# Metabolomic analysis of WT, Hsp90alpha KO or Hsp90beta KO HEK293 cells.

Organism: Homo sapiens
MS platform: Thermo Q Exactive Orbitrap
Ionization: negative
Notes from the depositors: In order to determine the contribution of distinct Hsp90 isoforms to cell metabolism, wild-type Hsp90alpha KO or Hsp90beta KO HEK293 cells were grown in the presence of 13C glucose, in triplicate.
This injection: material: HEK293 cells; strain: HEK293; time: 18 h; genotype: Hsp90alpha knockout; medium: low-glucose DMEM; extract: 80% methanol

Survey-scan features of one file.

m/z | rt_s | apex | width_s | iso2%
248.023 | 964 | 7.0e5 | 21 | 12
89.024 | 1001 | 2.6e6 | 8 | -
194.906 | 1003 | 5.5e5 | 59 | -
178.973 | 1006 | 1.1e6 | 102 | -
75.009 | 1011 | 7.6e5 | 229 | -
141.017 | 1013 | 4.2e6 | 146 | -
116.929 | 1013 | 1.9e6 | 63 | -
121.029 | 1017 | 7.1e5 | 319 | -
138.020 | 1020 | 3.9e6 | 59 | -
124.040 | 1022 | 5.0e5 | 403 | -
221.025 | 1023 | 9.4e5 | 177 | -
320.062 | 1024 | 1.2e7 | 14 | 6
302.052 | 1024 | 2.9e6 | 13 | 5
342.044 | 1024 | 1.3e6 | 17 | -
419.988 | 1024 | 9.7e5 | 11 | 5
418.040 | 1024 | 4.8e5 | 14 | 7
112.986 | 1026 | 1.6e6 | 29 | -
138.020 | 1027 | 4.2e6 | 13 | -
128.035 | 1028 | 4.0e6 | 13 | -
89.024 | 1028 | 2.8e6 | 5 | -
88.004 | 1029 | 7.5e5 | 29 | -
92.035 | 1031 | 8.7e5 | 64 | -
89.024 | 1037 | 2.8e6 | 13 | -
138.020 | 1038 | 4.1e6 | 16 | -
128.035 | 1042 | 4.0e6 | 16 | -
177.040 | 1042 | 1.9e6 | 90 | -
115.040 | 1042 | 8.1e5 | 29 | -
89.025 | 1045 | 2.6e6 | 5 | -
179.014 | 1046 | 7.4e5 | 158 | 21
127.015 | 1046 | 5.5e5 | 335 | -
141.017 | 1048 | 4.5e6 | 29 | -
176.936 | 1048 | 5.8e5 | 163 | -
133.014 | 1052 | 6.2e5 | 4 | -
141.017 | 1176 | 4.4e5 | 4 | -
96.970 | 1187 | 5.4e5 | 6 | -
96.970 | 1193 | 4.9e5 | 8 | -
119.035 | 1193 | 4.4e5 | 5 | -
98.025 | 1195 | 5.4e5 | 7 | -
83.025 | 1195 | 5.1e5 | 5 | -
75.009 | 1197 | 7.9e5 | 5 | -
106.041 | 1197 | 6.2e5 | 7 | -
92.025 | 1197 | 4.6e5 | 5 | -
97.041 | 1197 | 4.3e5 | 5 | -
126.965 | 1199 | 1.1e6 | 6 | -
117.019 | 1199 | 5.6e5 | 14 | -
145.963 | 1199 | 5.0e5 | 5 | -
128.035 | 1204 | 4.3e5 | 13 | -
83.025 | 1205 | 4.5e5 | 7 | -
98.025 | 1208 | 9.5e5 | 4 | -
75.009 | 1208 | 4.9e5 | 4 | -
